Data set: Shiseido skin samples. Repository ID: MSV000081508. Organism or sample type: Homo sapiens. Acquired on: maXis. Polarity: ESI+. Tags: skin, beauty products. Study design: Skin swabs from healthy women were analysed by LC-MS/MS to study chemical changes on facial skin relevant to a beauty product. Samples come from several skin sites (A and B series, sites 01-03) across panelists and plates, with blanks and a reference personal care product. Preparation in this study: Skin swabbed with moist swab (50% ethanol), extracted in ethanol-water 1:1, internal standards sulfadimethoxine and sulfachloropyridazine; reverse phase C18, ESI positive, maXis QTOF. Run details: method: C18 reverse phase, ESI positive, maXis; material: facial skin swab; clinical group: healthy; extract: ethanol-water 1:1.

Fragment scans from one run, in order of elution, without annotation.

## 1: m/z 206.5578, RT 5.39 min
strong (>30%): 105.0343
medium (5-30%): 134.9421 152.9561 160.9892 164.9848 179.0000 182.9807 188.9721 189.9983 195.0510 197.0099

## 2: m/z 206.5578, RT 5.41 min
strong (>30%): 105.0343 197.0130
medium (5-30%): 106.0450 109.0962 112.0254 152.9514 162.9939 165.9883 180.0146 184.9562 190.0979 192.0276 202.0023 204.0537

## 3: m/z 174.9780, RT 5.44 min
strong (>30%): 84.9594 139.9478 152.9532 156.9603 158.0289 161.9559
medium (5-30%): 138.9657

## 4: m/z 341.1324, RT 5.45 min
strong (>30%): 172.9443 190.9528 323.1216 341.1340
medium (5-30%): 136.9208 149.1291 154.9364 208.9655 238.8670 240.2390 241.2283 243.1635 261.1560 264.9226 292.8979 296.8755 302.9085 309.7094 316.9218 323.3830 325.0361 325.0989 330.9333 339.2465
weak (<5%): 305.8507

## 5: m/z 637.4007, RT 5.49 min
strong (>30%): 637.3948
medium (5-30%): 117.0925 161.1216 191.1251 456.8270 528.7760 626.2784 634.9318
weak (<5%): 129.0898 209.9444 253.1468 258.1440 275.1353 322.8346 348.8624 349.2082 373.2127 406.3600 425.2559 426.8306 519.3197 540.0978 544.7478 545.9544 558.9995 574.8373 593.0301 593.3464 604.3344 607.3816 611.0432 617.0165 622.4142 634.3880 634.9871 635.3343

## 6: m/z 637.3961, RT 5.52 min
strong (>30%): 637.3904
medium (5-30%): 89.0633 147.1024 182.1065 272.8814 318.8729 382.8511 416.1644 435.7863 444.3173 500.7292 502.8027 525.2697 525.7924 526.2988 526.7738 532.7139 537.0644 541.6937 551.4066 555.1417 559.2208 564.7736 569.5195 571.7365 582.0004 582.7563 590.7499 596.2350 609.8453 610.4172 621.3310 622.0929 634.3912 634.8857 635.4020

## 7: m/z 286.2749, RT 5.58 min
strong (>30%): 255.2283 286.2776
medium (5-30%): 123.1199 202.1158 232.9016 234.8981 248.9461 256.2336 262.9710 264.1562 264.9141 266.9403 267.2650
weak (<5%): 248.9220

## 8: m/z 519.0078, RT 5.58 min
strong (>30%): 498.4909 507.5014
medium (5-30%): 134.0940 166.0253 175.9776 184.0714 235.1558 291.1089 300.8786 319.9359 320.9755 329.1823 356.1176 371.1272 377.2133 402.8729 424.4776 424.8316 433.9503 437.3355 440.1559 449.8280 454.9339 471.8111 484.5144 498.6603 499.0059 502.7735 508.0067 516.5002 516.6217 516.9412 517.1824 517.3147 517.3559 517.5071

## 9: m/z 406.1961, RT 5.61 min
strong (>30%): 388.1822 406.1931
medium (5-30%): 124.1179 224.0682 224.1083 231.9978 265.2030 279.8864 312.2193 313.8406 327.8836 334.8628 347.3431 389.1871 389.8884 402.8044
weak (<5%): 143.0924 254.9654 264.0866 293.1774 301.3564 310.9134 313.2266 314.8677 317.8494 331.2392 333.8659 338.0042 347.8454 352.8751 368.8837 370.4025 375.0209 376.8759 390.8785 404.2572

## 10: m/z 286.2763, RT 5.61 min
strong (>30%): 255.2362 256.2330 286.2773
medium (5-30%): 206.9269 213.1006 217.9166 233.2125 238.9539 248.9380 249.9063 270.9250 275.8947
weak (<5%): 255.2967 279.0533

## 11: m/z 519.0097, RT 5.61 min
strong (>30%): 498.4997 507.5012 508.0032
medium (5-30%): 102.0620 103.0727 145.0555 175.1026 179.1244 184.0780 191.1260 209.1269 235.1333 247.9354 248.9298 308.1944 321.1689 330.9098 331.1484 355.8584 366.8985 386.8251 432.9163 433.9495 442.4763 451.4845 455.0024 459.7988 477.7847 492.1160 495.5435 498.6788 498.9933 503.0905 503.3221 510.4789 517.0051

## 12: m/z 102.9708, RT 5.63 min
strong (>30%): 84.9592 88.0238 97.0294
medium (5-30%): 85.9627

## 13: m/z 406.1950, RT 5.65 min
strong (>30%): 388.1835 406.1959
medium (5-30%): 171.9896 196.9173 216.1087 254.8908 256.8784 266.8593 292.2037 296.1982 298.8176 304.8207 310.9132 311.9146 312.8223 319.8896 334.8654 350.8705 351.1350 356.8073 360.3747 368.8920 369.1389 370.8755 386.2719 386.8769 387.0390 388.8831 396.8503 404.2814
weak (<5%): 269.0247 275.0122 292.9102 383.2206 390.1747 390.8821

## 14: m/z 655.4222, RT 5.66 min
strong (>30%): 89.0607 91.0599 103.0777 147.0997 161.1198 177.1192 188.9888 191.1385 193.1595 205.1451 229.0740 253.1563 259.9385 267.1779 273.1129 273.8456 307.1503 313.0325 313.1942 333.1996 379.2033 399.9446 406.1945 410.8950 451.7842 483.3636 485.0650 485.2700 493.2857 539.8256 571.7487 595.9291 603.0715 631.0193 638.0915 653.3770

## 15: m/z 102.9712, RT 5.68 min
strong (>30%): 84.9610 102.9735
medium (5-30%): 85.1003 97.0293

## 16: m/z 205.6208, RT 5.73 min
strong (>30%): 146.0132 164.0233 182.0314 183.1750 187.0392 194.1101
medium (5-30%): 85.1172 95.0836 97.0908 109.1110 116.0074 123.1158 127.9991 131.9699 142.0149 147.0185 166.1658 169.0262 170.9657 174.0958 181.1662 183.1039 184.1765 185.0730 185.1034 186.0414 186.9906 188.9759 191.0309 200.0437 203.0187 203.0668 203.1166
weak (<5%): 154.9911 185.8064

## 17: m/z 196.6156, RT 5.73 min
strong (>30%): 182.0313 183.1086 183.1769
medium (5-30%): 82.0177 83.0829 95.0834 109.1017 110.0013 114.1366 116.0030 123.0432 127.9999 132.0375 137.0856 141.0546 142.0394 146.0061 163.9692 164.0239 168.9516 172.9672 174.0978 176.9833 178.9784 183.0353 184.9675 185.1103 186.1261 186.1848 187.0360 192.1127 194.1110 194.9989

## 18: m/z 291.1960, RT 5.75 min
strong (>30%): 81.0675 83.0882 85.1021 90.0559 95.0861 95.0974 97.1035 109.1129 111.1140 169.0188 183.1740 194.9096 204.0475 234.0740 254.2106 258.0549 259.1629 261.1836 267.1465 268.8754 269.0497 269.9208 271.9285 272.2159 275.1480 284.1874 289.1172

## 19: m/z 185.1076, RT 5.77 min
strong (>30%): 92.0486 97.9889 114.9530 142.9852 172.9663 173.9711 174.1068 182.0353
medium (5-30%): 82.9138 162.0064

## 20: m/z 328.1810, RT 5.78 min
strong (>30%): 284.1969 302.2034 308.9098 328.1778
medium (5-30%): 95.0848 170.0410 214.9170 218.0837 225.1475 241.1462 251.0177 251.8857 254.8828 257.1078 276.8871 290.8983 292.9081 294.8997 301.8829 303.1966 304.1956 305.2084 306.9081 310.1637 310.3155 315.9050 318.0399 318.0714 320.2032 326.3371
weak (<5%): 110.8875

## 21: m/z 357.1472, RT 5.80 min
strong (>30%): 357.1498
medium (5-30%): 92.9857 149.1332 195.0199 197.0810 216.1228 240.1343 242.9010 251.0767 252.9617 261.9137 279.8907 280.1086 286.0696 295.0784 297.1945 299.9258 310.3716 329.8772 330.8967 336.9949
weak (<5%): 232.1908 243.0521 315.1960 323.2234 340.2576 350.3519 351.8201 355.2841

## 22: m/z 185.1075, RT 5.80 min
strong (>30%): 98.9678 109.1012 115.9718 124.9765 131.0070 133.9763 136.9490 141.9543 148.9409 167.1487
medium (5-30%): 138.9946 176.1618

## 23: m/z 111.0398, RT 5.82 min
strong (>30%): 88.0239 92.9436

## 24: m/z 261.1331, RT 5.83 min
strong (>30%): 143.0382 212.9180 228.0219 228.1570 237.1657 248.9126
medium (5-30%): 176.0277 219.1525 219.2160 231.8182

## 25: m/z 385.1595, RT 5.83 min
strong (>30%): 367.1442 385.1570
medium (5-30%): 95.0156 143.0546 225.1500 241.1490 243.1645 251.8612 258.8874 259.0005 260.1619 261.1744 262.1724 269.1890 269.2181 287.1880 288.1952 294.8357 305.2045 322.3176 326.1882 326.9314 328.2522 328.8780 329.8831 332.8458 337.1219 350.8677 360.0153 363.8558 364.1360 367.2910 368.1444 368.8728 373.7050 377.1718

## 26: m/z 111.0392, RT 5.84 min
strong (>30%): 90.5276 99.5311
medium (5-30%): 74.9753 81.5206 87.0037 98.5111 101.7515
weak (<5%): 90.5930 91.6694 102.7423 102.7770

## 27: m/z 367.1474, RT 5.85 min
strong (>30%): 225.1484 241.1532 243.2312 287.1871 299.9938 367.1447
medium (5-30%): 117.0947 173.0186 202.1085 202.9498 211.9529 231.1261 235.0610 243.1603 261.1654 269.1777 277.0921 279.1793 288.2032 289.2425 289.9847 302.3688 303.1851 305.2084 305.3448 314.8372 317.0154 326.2118 337.8712 349.1261 349.2032 350.8620 351.1714 356.8593 365.1989

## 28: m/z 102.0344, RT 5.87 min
strong (>30%): 79.0167 84.9597 88.0238 97.0261
medium (5-30%): 81.0150

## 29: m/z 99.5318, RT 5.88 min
strong (>30%): 88.0236 97.0294
medium (5-30%): 79.0142
weak (<5%): 91.0396

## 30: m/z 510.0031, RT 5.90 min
strong (>30%): 498.4908 498.6768 504.7827 507.4990 507.9983
medium (5-30%): 103.0761 161.1145 193.1243 211.1072 247.9331 272.9212 274.1356 295.1782 345.3674 355.0755 361.8564 365.2541 368.8654 371.1979 377.8676 383.1396 384.2214 385.2234 410.8162 446.8349 453.9478 458.1907 461.3540 475.8178 477.4879 480.4805 490.1406 507.3470 507.5640

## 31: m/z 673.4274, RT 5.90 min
strong (>30%): 673.4247
medium (5-30%): 136.0783 174.1311 194.9151 249.8797 259.0686 265.1534 279.2299 289.2175 295.8694 357.1436 383.8138 389.8435 481.7951 496.3303 526.2898 528.7645 530.2900 536.1562 545.8010 551.7653 576.4152 580.7569 593.4930 594.9576 610.7330 624.2685 629.8636 633.0540 637.2193 639.0546 642.2424 670.8716 670.9736 671.4074 671.4619

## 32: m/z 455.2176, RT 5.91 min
strong (>30%): 455.2169
medium (5-30%): 111.0788 136.0058 192.0067 201.0754 211.9575 219.0558 248.9465 254.8759 265.1987 290.9015 305.8456 307.1276 311.8684 332.8501 339.7996 342.8464 350.8669 360.3693 381.4249 387.3727 387.8455 391.1201 393.2840 396.9908 405.1537 406.9033 419.8476 425.1787 435.1679 437.3177 439.4962 440.3578 446.1832 447.4916 448.1830

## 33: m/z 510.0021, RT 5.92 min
strong (>30%): 250.9128 498.5032 507.4990
medium (5-30%): 113.0602 131.1027 139.0472 161.1311 203.9598 227.9319 229.2163 243.9419 247.9355 250.1750 260.0346 295.1099 295.8985 309.9041 309.9854 320.9189 336.8841 355.9137 368.9578 376.8387 386.4712 392.8644 433.9501 435.7784 454.9418 462.9883 491.8040 492.8223 498.9805 502.0603 507.8264 507.9933 508.3213

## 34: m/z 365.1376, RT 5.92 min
strong (>30%): 365.1380
medium (5-30%): 139.1048 184.0695 223.0771 223.9976 273.1550 277.1244 278.9011 279.0711 282.8810 311.1911 318.8620 321.9047 328.0238 336.8874 339.1820 346.2103 351.8545
weak (<5%): 307.1497 311.3490

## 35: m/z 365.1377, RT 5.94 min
strong (>30%): 89.0630 173.0988 177.0068 217.2079 267.0851 269.0272 271.1452 277.0866 284.8470 300.8869 305.9120 321.0155 321.1173 321.2425 329.2226 330.2585 336.0333 344.9979 347.2248 352.7011 360.2455 361.2781

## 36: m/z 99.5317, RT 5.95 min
strong (>30%): 88.0230 97.0288
medium (5-30%): 79.0182 82.0211 91.0256 98.0250

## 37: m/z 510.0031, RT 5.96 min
strong (>30%): 152.0621 228.1243 321.9355 360.1368 369.8091 498.4981 507.4966
medium (5-30%): 111.1155 134.0892 151.1158 184.0731 189.0480 232.9250 250.9097 335.1212 341.9404 347.1141 357.9245 358.9450 362.1741 395.4706 400.7758 416.9154 425.1400 432.8517 447.8421 450.8551 452.7763 455.7948 472.3035 480.9896 486.0749 491.1577 498.9929 507.1126 508.0016

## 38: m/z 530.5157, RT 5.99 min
strong (>30%): 89.0600 133.1025 147.1033 188.1056 189.0687 228.9151 247.9288 271.9066 275.1265 282.9274 300.8714 330.9759 342.3556 354.1472 357.9952 448.7768 470.7855 486.0768 498.4849 506.8166 507.4964 507.9843 517.8045 519.0062
medium (5-30%): 181.1566 223.1717 250.9049 252.9628 267.1512 320.9218 406.9680 409.1825 499.9694 516.5330 520.7526 526.3018

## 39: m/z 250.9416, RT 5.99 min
strong (>30%): 157.9270 182.9352 191.1009 198.9284 203.9351 204.9119 210.9572 212.9578 214.9462 221.9325 231.9366 232.9323 234.9539 239.9411 241.9398 248.9376
medium (5-30%): 216.9284 227.9232 249.1836

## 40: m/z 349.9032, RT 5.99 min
strong (>30%): 90.9748 233.0409 235.8652 250.0660 255.8956 262.9216 272.8819 273.8484 288.8853 291.8117 295.1107 297.8972 303.0330 304.9035 308.8983 311.8872 318.8850 322.8739 326.1302 332.1860 348.0266 348.2504
medium (5-30%): 83.0925 214.9223 233.0153 256.8846 269.0909 292.1243 292.8636 307.1414 322.9059
